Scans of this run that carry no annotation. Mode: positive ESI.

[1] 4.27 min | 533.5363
171.0938|11.11
177.0539|51.56
187.0979|10.53
189.0877|19.81
207.0997|11.39
215.1027|29.88
221.0515|24.34
239.0874|35.21
283.1531|54.00
295.1021|23.06
327.2213|26.10
339.1424|40.87
340.1130|20.68
383.1646|18.10
401.1396|12.66
402.2406|12.82
415.8036|12.18
445.2176|41.63
446.2708|18.90
489.1707|100.00
490.2596|15.78
515.2515|21.22

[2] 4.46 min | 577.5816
177.0556|51.12
189.0345|20.03
215.0949|39.89
221.0799|21.29
239.0896|35.91
259.1785|14.58
283.1312|84.28
295.1372|20.75
309.0673|17.57
327.1145|24.89
339.1072|15.43
353.0222|15.03
356.8996|17.03
383.1665|36.18
427.1886|22.96
438.0531|14.27
471.2449|26.46
475.5529|14.29
489.2413|52.73
515.2214|14.21
533.2251|100.00
559.2109|27.54

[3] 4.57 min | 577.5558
189.0670|20.87
221.0467|43.48
239.0950|27.88
251.0921|42.19
326.0632|24.01
339.0827|20.07
357.0526|32.47
383.1626|38.72
442.1845|30.37
443.1618|100.00
444.1576|25.12
461.3201|46.44
465.9286|25.00
489.2363|69.29
517.1227|20.19
533.1676|57.47
546.0302|22.63
557.9154|24.50
558.9515|32.59
559.1537|22.13
560.1886|52.83
561.2002|30.86

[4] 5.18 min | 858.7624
471.1550|38.38
548.9829|26.64
562.1473|24.56
563.9678|22.74
588.9282|29.32
654.0538|22.41
742.1479|47.85
766.7380|22.77
772.4836|31.49
812.6581|32.71
812.9429|45.14
815.0889|26.34
820.6701|30.83
827.7701|25.05
835.8694|23.56
838.6100|27.73
839.1049|38.77
840.5977|25.02
841.3434|100.00
842.0565|37.74
842.3862|91.55
843.0702|32.23

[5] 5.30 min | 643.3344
214.0530|36.55
247.1156|34.25
373.9907|52.34
379.8657|38.35
428.9905|34.91
518.1071|38.08
530.0842|33.56
565.9767|38.92
581.0226|34.11
591.2258|37.38
594.5238|38.85
595.8879|58.21
599.1791|53.87
600.3461|49.00
605.9680|56.94
609.0057|44.76
613.0004|39.09
623.9703|74.30
624.2401|69.89
625.0378|95.06
626.0585|100.00
627.0968|51.84

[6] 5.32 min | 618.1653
297.1418|4.22
298.0496|6.91
315.1064|3.16
357.0976|16.66
364.0892|5.64
460.1331|12.54
481.1022|100.00
482.1049|17.81
488.1063|50.49
489.0891|9.16
598.8879|4.79
599.9641|3.18

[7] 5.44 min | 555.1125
258.1157|22.31
316.0530|19.71
317.9907|18.37
358.1437|15.42
361.0536|19.89
365.3967|16.21
372.0327|17.75
390.0398|16.11
392.9600|24.06
456.5542|20.35
468.4980|15.70
492.1052|19.87
493.2213|20.96
495.0371|28.76
511.1801|32.91
522.4761|18.88
524.1875|17.47
526.9637|23.10
533.9491|17.37
536.1989|100.00
537.0566|57.52
538.1128|52.78

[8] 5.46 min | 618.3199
265.0583|25.15
297.0078|21.36
298.0396|18.71
325.1442|15.42
343.0128|49.58
357.0469|23.07
364.0732|24.88
481.1793|85.89
488.1328|100.00
490.0920|27.32
494.1993|30.42
544.1782|19.21
547.1033|26.37
571.0098|17.05
572.2727|21.78
574.3035|18.76
580.0885|22.31
599.0436|29.69
599.9442|27.78
600.9918|29.66
601.2330|22.66
602.1720|26.81

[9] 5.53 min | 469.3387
181.0778|4.03
182.0708|3.44
295.1781|3.49
313.2062|6.61
319.1475|6.44
320.1350|11.31
337.1230|3.33
338.1601|7.41
339.1572|4.59
355.1757|4.16
356.1442|10.38
433.2209|15.10
435.0717|3.08
451.2455|100.00
452.2536|23.36
467.1355|3.52

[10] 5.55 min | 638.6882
320.0579|10.58
398.0963|3.04
460.1376|3.24
486.1638|6.08
487.1269|3.15
533.1664|3.64
619.1055|4.12
620.2107|4.96
621.2562|100.00
622.2515|26.46

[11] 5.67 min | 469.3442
137.1155|11.63
225.0813|12.46
280.0945|12.45
281.0377|14.07
303.0909|21.06
314.1923|12.19
320.1904|13.94
326.1158|12.37
339.1103|11.83
370.0713|34.45
385.2323|20.40
407.1187|27.64
412.0668|11.85
423.1875|11.58
424.0693|21.13
437.9368|13.84
449.9054|13.50
450.2138|33.06
451.2755|100.00
452.0276|12.93
452.8571|15.19
453.2413|30.40

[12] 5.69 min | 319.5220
249.0515|3.46
261.0035|4.63
263.0155|8.17
271.9908|7.81
273.0014|4.71
276.0706|3.94
290.2092|3.70
291.0844|3.74
300.9958|100.00
302.0677|19.67
303.9926|10.36

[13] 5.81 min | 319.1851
197.1469|7.67
220.0823|12.83
242.1134|6.69
255.1603|15.31
256.8981|8.44
259.0032|12.71
262.9536|9.98
263.1303|8.30
263.9628|7.48
271.9905|14.20
272.9868|22.83
274.0996|8.80
287.9697|20.03
289.0220|11.76
295.2407|21.46
299.2060|19.09
301.0180|100.00
301.8799|18.59
302.1497|7.89
303.9241|12.36
307.8655|6.89
317.1861|8.00

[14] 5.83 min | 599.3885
283.0747|33.04
337.9677|45.93
432.1807|42.79
436.0816|39.96
439.9466|44.15
468.9597|35.21
474.8983|36.62
535.0566|56.58
537.2507|61.99
552.9385|33.38
554.0402|51.85
555.2185|69.93
557.9135|36.11
565.9199|34.23
570.0530|40.62
580.0141|100.00
580.2089|42.67
581.0369|73.98
581.2057|48.78
581.9740|63.30
583.1384|41.69
597.8293|43.91

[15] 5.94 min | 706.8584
380.3791|4.21
398.2951|28.10
399.2780|4.70
560.3364|100.00
561.3155|36.69
562.3734|3.85

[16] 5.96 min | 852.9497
398.3322|21.01
399.2694|8.25
706.4232|100.00
707.4210|38.87
708.4232|13.16

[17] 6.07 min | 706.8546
380.3372|4.70
398.3241|32.28
399.3285|7.92
560.3411|100.00
561.3493|36.11
562.3648|7.36
704.4442|3.23

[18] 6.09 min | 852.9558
380.2897|3.81
398.3243|19.46
399.3786|4.21
706.3908|100.00
707.3831|47.73
708.3588|16.61
850.4914|8.65

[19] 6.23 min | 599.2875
329.0408|24.57
366.1118|24.30
436.1762|25.05
441.1468|21.01
443.0346|22.01
462.1638|32.28
468.1674|21.59
478.9593|40.11
511.1819|25.93
541.0898|27.42
545.1400|22.33
553.2275|30.20
554.0499|20.69
554.8079|23.78
555.2170|21.03
556.0349|23.17
558.9595|25.81
566.0863|23.78
579.9286|31.42
581.1918|100.00
582.2094|21.95
582.9996|34.20

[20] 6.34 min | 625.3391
415.7720|7.59
422.0780|12.18
460.0559|12.59
461.9236|8.46
463.1037|7.93
488.1010|100.00
489.1136|32.52
542.9281|7.28
565.0583|7.57
566.2094|9.18
588.1222|11.91
589.9531|8.12
590.1382|7.46
591.9523|8.43
593.2856|10.34
606.1598|19.91
607.0875|22.64
607.2728|8.60
608.1602|31.64
609.1960|12.01
616.1797|9.03
622.8406|8.14

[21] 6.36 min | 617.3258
547.0898|43.63
548.0941|23.94
575.0565|100.00
575.9830|29.39
577.0011|4.34

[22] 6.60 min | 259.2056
119.1094|62.74
141.0217|24.37
157.9284|17.71
158.9607|12.50
159.1468|15.91
173.0848|27.98
179.0533|37.06
184.1157|18.27
187.0775|36.45
190.9910|41.14
194.9901|14.18
212.9282|53.08
239.0528|14.49
240.1470|42.14
241.0162|100.00
241.2469|48.56
257.0858|60.50

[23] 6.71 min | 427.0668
134.0842|18.92
157.0801|13.95
185.0471|22.74
197.0166|30.25
199.0838|18.48
215.0315|26.44
227.0482|24.63
233.0552|14.36
245.0644|55.96
246.0973|16.64
263.0201|100.00
295.0145|25.34
323.0663|42.11
347.1982|13.67
389.2381|29.81
390.7262|13.54
391.3214|19.18
407.2081|52.69
408.1806|55.86
409.1634|43.04
410.0189|25.07
417.1161|15.06

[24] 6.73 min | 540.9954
272.0532|26.64
375.9283|25.48
407.1385|46.66
411.1696|31.51
464.0134|23.69
468.0844|31.01
478.2448|22.75
479.0941|24.21
491.8795|21.95
495.4431|22.64
496.2609|25.08
497.1800|26.78
503.9901|30.43
509.2109|25.76
510.0702|28.00
521.1454|57.99
522.0450|62.74
522.3250|23.95
523.1160|100.00
524.2168|54.15
525.0118|45.88
526.1481|21.85

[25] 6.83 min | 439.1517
306.1154|18.82
307.0702|8.02
312.0314|3.62
375.2304|3.54
382.1953|7.28
383.1816|4.22
393.2648|3.62
401.1606|11.64
402.1779|4.14
403.1856|100.00
404.1714|20.54
405.3028|3.55
411.2274|26.51
412.1898|8.31
419.2148|4.52
420.2164|3.19
421.2554|16.10
422.2232|5.00
423.1108|3.13

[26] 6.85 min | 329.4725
105.1273|4.39
145.0722|6.20
147.1483|11.93
187.1251|16.93
189.1227|7.83
197.0711|4.09
201.1189|5.69
221.0663|8.37
233.0879|4.58
237.1435|6.14
247.0649|6.70
251.1561|11.08
253.1018|6.07
255.1182|7.84
265.1819|6.26
273.1256|19.58
275.1446|8.28
283.2195|7.46
293.1616|45.83
294.1532|9.63
311.1589|100.00
312.1154|18.01

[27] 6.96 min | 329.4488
119.0732|7.23
145.0565|10.25
147.0660|23.03
156.1295|34.52
187.1306|23.69
189.1627|15.71
201.1246|8.98
203.0593|7.33
209.1029|7.03
247.1118|15.70
251.1516|15.81
255.2083|6.27
265.1273|9.93
269.0924|8.02
273.0916|18.77
275.0376|6.29
283.2188|7.17
293.1599|51.46
294.1926|14.44
310.2538|10.06
311.1644|100.00
312.1893|14.66

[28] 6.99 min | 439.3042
232.9592|14.94
261.1365|11.76
277.0687|12.08
297.9601|12.21
301.0870|14.29
315.1711|12.92
323.3692|12.21
337.1312|15.61
338.0898|12.08
365.0746|14.54
375.1338|13.46
379.1744|14.78
399.4906|14.17
402.1983|12.46
403.1309|100.00
404.1213|21.83
410.1732|12.95
420.1615|60.99
421.2231|89.31
422.2133|34.11
423.2565|34.52
430.2576|22.35

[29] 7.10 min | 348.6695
123.1015|8.64
183.0514|8.34
185.0901|24.34
187.1784|5.68
189.1980|8.86
199.1056|6.83
203.0845|28.66
209.1531|6.61
213.1281|8.55
215.1421|9.64
221.0720|100.00
231.1563|6.88
233.1095|15.84
251.1274|42.14
265.1165|10.71
277.1220|5.93
295.2332|17.90
311.1383|8.37
313.1721|34.84
329.1565|78.81
330.1788|20.43
331.1757|45.53

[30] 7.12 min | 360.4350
163.0831|20.63
173.0383|50.78
187.2086|31.20
200.9910|32.89
203.1196|20.00
226.1783|20.81
228.1959|19.15
235.0528|28.81
244.1018|32.74
245.0403|18.63
258.9637|30.71
293.2421|22.67
311.1803|100.00
315.9174|20.53
317.0930|21.34
325.0242|29.49
325.2521|47.68
329.0499|18.58
341.2504|53.56
342.1409|42.53
343.1951|96.39
345.0547|21.63

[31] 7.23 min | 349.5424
159.1058|7.17
177.1077|6.38
185.1134|15.65
203.0814|12.43
209.1519|7.21
213.1153|6.37
221.0643|100.00
221.9750|13.75
223.0936|13.18
229.1526|11.19
233.1390|12.60
251.0853|23.30
252.2688|7.88
257.0712|8.71
277.1371|10.50
289.1541|10.48
295.1977|19.96
307.1780|7.46
312.1068|6.65
313.1968|23.95
330.1374|38.16
331.1532|71.34

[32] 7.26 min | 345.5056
123.0004|10.91
145.0986|28.27
147.0753|10.57
185.0954|12.78
187.1806|9.37
203.1083|9.05
205.1287|9.09
249.0920|8.76
257.2452|6.98
267.0999|9.80
269.0837|7.32
271.1640|8.99
281.2065|12.29
287.1166|63.13
288.1117|10.81
291.0651|12.62
299.1063|18.54
309.1527|58.35
310.1003|7.95
326.1953|9.58
327.1420|100.00
328.1199|27.00

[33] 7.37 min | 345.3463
145.1350|6.25
178.9591|7.82
187.0803|8.51
203.1120|8.87
205.0796|14.66
208.0534|7.19
233.1297|7.17
244.9803|7.94
269.1561|8.75
271.1005|8.92
274.0536|7.15
283.8065|8.08
284.1727|5.82
287.1808|53.27
288.1050|14.37
291.0995|17.33
299.0583|14.70
309.1258|41.82
326.1010|20.21
327.1307|100.00
328.1111|22.77
335.1779|7.16

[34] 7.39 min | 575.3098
287.0712|9.55
479.0298|10.27
493.0964|37.87
494.1522|8.22
500.1564|10.45
514.0012|10.46
515.0791|59.52
516.0959|18.79
517.0234|100.00
518.0532|22.51
530.1856|17.18
531.0091|22.68
532.1084|29.00
532.9371|11.58
533.1273|15.09
545.0961|8.53
549.0248|10.11
556.2896|21.24
557.1027|81.84
558.1202|18.73
559.1323|18.31
560.1272|15.22

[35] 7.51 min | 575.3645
347.2183|9.37
429.1859|9.55
514.1205|10.41
517.0612|27.12
519.0621|9.44
527.0547|63.92
527.9985|23.03
529.0479|28.37
530.0170|15.94
531.1942|11.70
532.0731|10.17
538.2535|12.16
540.1543|10.36
545.0293|100.00
546.0206|48.39
547.0878|34.79
556.2155|24.52
556.9938|81.05
557.2477|21.90
558.0099|57.37
558.9670|51.17
559.4623|12.74

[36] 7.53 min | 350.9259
120.0371|8.99
147.0519|10.61
159.1435|10.02
169.0169|11.38
175.1763|10.70
185.0767|8.19
201.0978|8.83
203.0243|11.18
221.0588|16.16
235.0843|10.00
237.0705|9.84
247.1056|10.47
257.2178|11.02
275.1802|44.58
290.1232|9.72
303.1765|9.07
309.1055|8.96
313.1940|21.26
331.1881|100.00
332.1069|32.28
333.1281|79.79
334.1578|8.51

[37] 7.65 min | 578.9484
218.9971|31.57
259.0160|20.86
310.9511|32.59
326.9641|19.62
354.9841|53.56
366.9752|14.33
471.1220|20.36
481.0234|31.32
491.0216|17.85
497.0185|100.00
497.9330|40.99
499.0344|48.56
500.0068|23.02
515.0410|38.82
517.2378|20.70
525.0305|20.43
533.0990|17.38
543.0381|64.99
559.1857|44.92
560.2706|14.73
561.0471|60.79
562.2734|13.61

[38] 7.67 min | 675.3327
528.2253|13.62
565.1532|10.41
585.2734|17.65
586.3681|11.59
603.2875|15.21
613.2220|10.89
614.3010|11.43
621.0305|11.13
628.9037|10.66
629.2574|19.86
629.8734|13.01
630.2994|18.53
631.3148|100.00
632.2637|26.03
639.2453|18.62
640.0659|11.72
640.3135|11.79
642.0063|14.69
656.2512|34.45
657.3319|87.21
658.0842|26.29
658.3080|33.52

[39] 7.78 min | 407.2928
212.0665|78.08
223.0685|9.11
265.0990|12.55
281.1103|8.89
310.0228|9.88
313.0529|11.00
333.2540|9.47
337.0975|10.33
348.1516|22.68
349.1411|9.57
364.0609|14.29
364.9948|10.78
369.1812|19.21
370.1900|19.76
371.2905|11.81
372.0163|10.19
387.1402|100.00
388.1899|96.04
389.1788|66.94
390.2099|28.10
391.1089|10.93
399.1108|10.43

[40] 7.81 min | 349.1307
189.1464|7.01
191.1367|9.99
207.1855|12.35
221.1308|10.89
228.9967|7.65
249.1849|6.07
254.9388|8.80
257.1846|12.89
259.2333|5.84
275.1345|9.11
287.1171|5.99
289.0257|8.26
289.1895|7.71
295.1696|9.09
303.2218|18.86
313.1488|92.29
329.1241|89.89
329.2526|10.64
330.1390|39.53
331.1808|100.00
332.0191|15.01
347.1419|9.05

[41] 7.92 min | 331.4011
102.0911|3.98
164.0604|3.24
184.9339|3.13
189.1176|10.09
191.1589|11.19
244.1695|4.17
277.1412|5.22
294.2638|3.33
295.1565|28.83
296.1567|9.41
312.1873|5.87
313.1765|100.00
314.1852|17.00

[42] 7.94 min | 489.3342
274.1336|17.11
295.2537|19.48
313.1158|25.32
327.0730|45.56
347.0628|18.26
387.0861|59.52
388.1644|19.03
389.0756|19.86
413.1690|16.21
429.2798|20.40
445.0487|22.20
446.0429|15.88
447.0081|33.98
453.2961|19.92
454.1654|27.66
470.2133|67.87
470.8683|18.19
471.2467|100.00
472.1801|38.96
472.5723|15.99
473.2067|51.66
476.0492|30.96

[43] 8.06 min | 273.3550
118.9573|8.24
141.0218|52.49
177.9596|44.38
187.8955|22.23
189.1982|5.49
197.0211|22.71
200.0213|16.71
201.0521|11.78
211.0198|12.43
212.9594|19.15
213.1511|21.78
214.1146|27.29
227.1158|33.98
238.0526|47.66
255.1053|100.00
255.8937|6.92
257.8927|5.30
258.0878|11.22
259.0220|54.44

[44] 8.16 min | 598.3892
529.0715|49.75
530.0587|13.59
555.0256|18.22
556.0527|45.97
557.0321|100.00
558.0233|22.99
562.4252|3.55
569.0049|8.89
569.9356|4.21
579.2566|8.23
580.1627|7.55
581.0148|4.03
582.1262|4.04

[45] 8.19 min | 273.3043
104.0703|12.83
112.9888|7.82
131.0845|8.45
159.0217|21.62
173.1334|12.52
179.0296|22.60
201.0530|19.95
210.2411|13.28
213.0531|20.47
213.9779|19.19
227.0528|7.38
235.1018|22.99
235.2401|9.05
240.9239|26.95
243.0525|13.27
243.9594|28.74
253.0609|30.69
253.2515|7.70
254.2327|37.52
255.0012|100.00
256.1161|10.38
257.1721|20.32

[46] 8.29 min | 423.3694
195.0662|38.84
240.9381|18.95
251.0821|75.59
282.0537|24.35
295.1720|54.79
300.9293|19.09
324.2884|100.00
325.1245|31.08
351.1955|67.09
361.3350|19.62
369.0741|37.74
379.2905|44.92
381.8999|33.28
387.0805|51.17
387.2889|28.83
388.2047|25.71
393.1076|33.03
403.0219|19.30
404.0901|18.64
405.2727|86.67
405.7774|18.64
406.2035|36.28

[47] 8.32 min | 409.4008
128.0217|14.44
154.0530|16.49
161.1469|17.79
237.0846|21.51
243.0220|14.72
255.1162|25.17
269.0500|47.07
277.1471|17.77
283.0109|16.59
284.0530|17.04
294.2094|15.00
295.0934|29.25
310.1157|13.99
313.9910|35.38
335.3672|23.72
339.2094|20.03
351.1422|16.99
360.0844|19.17
373.3691|23.68
391.1957|100.00
391.4582|22.97
398.7092|20.94

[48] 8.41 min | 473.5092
221.0683|100.00
222.1311|8.11
275.1094|21.92
276.1203|4.87
411.2482|27.76
412.2210|4.12
429.2677|34.45
429.3852|5.61
430.3415|14.33
431.2609|3.51
445.1562|4.52
455.2425|22.69
456.1800|8.39
456.3681|3.29

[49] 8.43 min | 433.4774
189.1505|3.20
193.2023|3.77
241.1504|4.78
243.1283|3.49
259.1522|5.98
261.0988|4.62
277.1196|6.84
287.1956|4.55
351.2657|3.10
369.2105|14.26
370.2321|3.75
379.2327|11.42
386.7672|3.03
387.2583|62.06
388.2216|17.41
389.1940|4.65
397.2541|35.06
398.2282|9.99
415.2469|100.00
416.2276|22.28

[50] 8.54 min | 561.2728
289.0025|5.73
313.0352|6.97
449.2901|8.76
471.1056|11.24
481.0352|31.52
482.0450|14.18
487.0694|7.54
489.0903|6.82
497.0196|40.53
498.0730|21.80
499.0093|38.35
500.0681|16.14
501.1930|7.13
515.0271|27.22
517.0939|9.38
525.0585|32.86
526.0032|14.92
542.1766|10.61
543.0304|100.00
543.9973|34.25
544.2234|6.71
545.1750|31.08

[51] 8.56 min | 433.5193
179.1152|3.84
193.1033|3.20
259.1327|6.85
277.1267|8.17
369.2169|11.67
370.2943|3.28
379.2708|10.39
387.2374|70.75
388.2656|15.05
389.2917|3.50
397.2553|34.45
398.3208|6.30
414.2155|8.62
415.2494|100.00
416.2478|28.08
417.2516|15.25

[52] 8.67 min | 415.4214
119.0944|100.00
120.1142|9.61
133.0703|17.54
246.9738|9.41
248.0676|3.59
259.2028|3.77
277.0938|8.38
279.0565|5.40
280.0323|3.44
295.0065|26.86
392.9725|3.06
396.6595|5.05
397.1732|22.77
398.1664|3.29

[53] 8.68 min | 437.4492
264.1782|9.03
265.2094|9.75
278.1467|10.68
285.0677|26.88
295.0999|18.42
303.0476|100.00
304.1172|15.67
319.9777|13.77
322.0859|10.83
350.1155|12.21
359.1497|12.18
361.3033|19.31
362.0836|16.39
377.2209|29.76
403.3027|11.92
406.2414|20.03
407.2394|14.60
418.2066|28.39
418.3807|38.33
419.1857|9.45
420.2061|8.81
421.3269|9.99

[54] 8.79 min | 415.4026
117.1180|5.93
119.0683|100.00
120.0627|6.85
127.0145|7.95
133.0702|27.03
214.0962|4.44
215.1826|3.76
247.0809|6.40
259.0582|12.05
277.0444|10.36
279.0758|5.55
289.2321|3.73
295.0348|24.63
296.0726|7.92
343.1657|4.60
352.9292|3.85
370.0281|4.62
385.2463|4.81
396.1807|4.15
397.2265|31.47
398.0617|7.84
398.3409|6.41

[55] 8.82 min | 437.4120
227.0713|7.67
232.1257|6.40
251.1247|5.23
265.9836|6.93
282.0391|5.82
283.0207|13.60
293.1073|5.29
295.1412|6.98
303.0868|27.08
304.1798|12.37
311.1841|6.93
312.0195|6.98
337.0595|5.53
377.1977|100.00
378.1927|16.55
390.9404|6.84
401.2325|6.73
417.2338|9.11
418.2839|39.60
419.2589|26.27
420.2266|9.23
421.1952|19.59

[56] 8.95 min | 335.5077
194.9999|33.45
196.0844|22.73
196.9907|17.36
223.8972|23.67
234.8671|31.67
235.1389|18.18
237.1467|46.97
243.0679|32.20
251.1109|46.61
253.0606|40.43
258.0128|52.78
261.1466|30.49
276.1466|23.58
294.2643|38.60
299.1969|30.96
300.3344|48.24
304.0841|24.26
315.9453|21.72
316.1487|49.80
317.0621|100.00
317.1827|37.82
318.2260|38.38

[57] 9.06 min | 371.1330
137.1100|12.39
147.0949|7.87
149.1190|7.14
155.0611|6.61
171.0254|6.23
187.0741|6.73
193.1236|7.18
233.2587|11.47
243.2349|7.82
261.1906|66.50
268.2473|100.00
277.1510|8.58
279.1839|43.48
287.1738|5.53
295.0251|6.32
297.1255|7.94
335.1924|7.17
351.1092|24.66
351.2571|10.48
352.2211|12.15
353.2711|89.60
354.2855|13.23

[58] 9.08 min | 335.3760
115.1468|11.58
120.9280|5.36
159.0739|6.04
181.0782|6.81
194.9854|22.66
223.0670|100.00
243.1380|50.39
243.8744|5.44
253.1787|6.06
261.1738|7.37
265.0218|6.93
276.0217|8.21
277.1626|12.98
299.0846|5.78
302.2406|11.74
305.0240|7.20
315.0443|10.07
316.0696|13.82
317.1229|20.83
319.2602|7.17
323.3166|11.32
333.3968|5.74

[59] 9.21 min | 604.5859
266.1986|4.87
379.2303|61.28
380.1859|7.74
441.2097|8.37
446.2606|14.90
448.2914|5.09
456.4536|6.18
492.2777|10.51
492.5386|6.55
502.2116|5.37
504.2495|9.23
532.2690|100.00
533.1995|20.26
557.1998|9.91
559.3568|16.81
560.1840|7.73
576.3144|23.44
585.0454|17.09
585.3176|7.87
586.3000|28.25
586.9639|5.44
587.3511|14.20

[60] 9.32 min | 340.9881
137.1779|3.95
155.1252|94.87
156.0209|7.02
162.9975|8.23
185.1051|4.42
186.2278|100.00
187.2066|16.38
197.0531|4.57
200.1476|35.18
201.2269|14.31
209.0552|4.41
227.0536|8.43
239.1467|4.50
240.8976|5.38
250.9906|4.20
254.2114|5.09
265.1330|8.71
299.0226|4.52
312.2192|5.23
321.1491|20.84
322.2418|9.75
323.1592|16.88

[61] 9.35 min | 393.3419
148.9872|17.03
209.1708|8.92
223.0741|7.95
251.1059|8.62
267.1125|14.44
268.0461|9.53
269.1324|14.58
279.2358|9.69
292.1598|11.95
297.2300|7.98
303.1951|16.49
317.2569|24.74
318.1335|10.34
331.0585|9.26
348.1861|9.84
357.0867|10.19
359.2275|8.00
371.0935|8.26
373.2316|60.11
374.2945|24.51
375.2280|100.00
376.3172|30.08

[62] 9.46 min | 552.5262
227.2158|4.20
326.1975|24.23
327.1958|5.26
340.2123|8.70
341.1111|3.64
394.2594|11.54
411.3535|24.18
412.3055|6.65
425.3592|5.11
439.2852|100.00
440.2444|27.59
453.2793|28.42
454.2716|4.97
467.3051|8.11
507.3360|36.74
508.3058|16.60
524.3416|58.30
525.3848|17.15
534.3102|9.01

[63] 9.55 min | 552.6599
281.2065|7.30
326.1751|27.27
340.2415|18.30
341.2895|4.94
394.2466|15.06
395.2311|5.98
408.3149|3.54
411.3054|33.37
412.3208|6.29
425.3202|11.46
439.2828|100.00
440.2957|26.10
449.2704|3.92
453.2789|36.82
454.2723|9.50
467.2895|5.98
479.3830|3.70
507.3321|57.96
508.2445|17.53
524.3396|57.67
525.3777|16.91
534.3055|10.86

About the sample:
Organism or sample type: Fungi
MS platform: amaZon X
Preparation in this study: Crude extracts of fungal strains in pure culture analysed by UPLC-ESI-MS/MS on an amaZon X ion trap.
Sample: method: UPLC-ESI-MS/MS, amaZon X; material: crude extract of pure fungal culture; setting: root endosphere isolate
Study: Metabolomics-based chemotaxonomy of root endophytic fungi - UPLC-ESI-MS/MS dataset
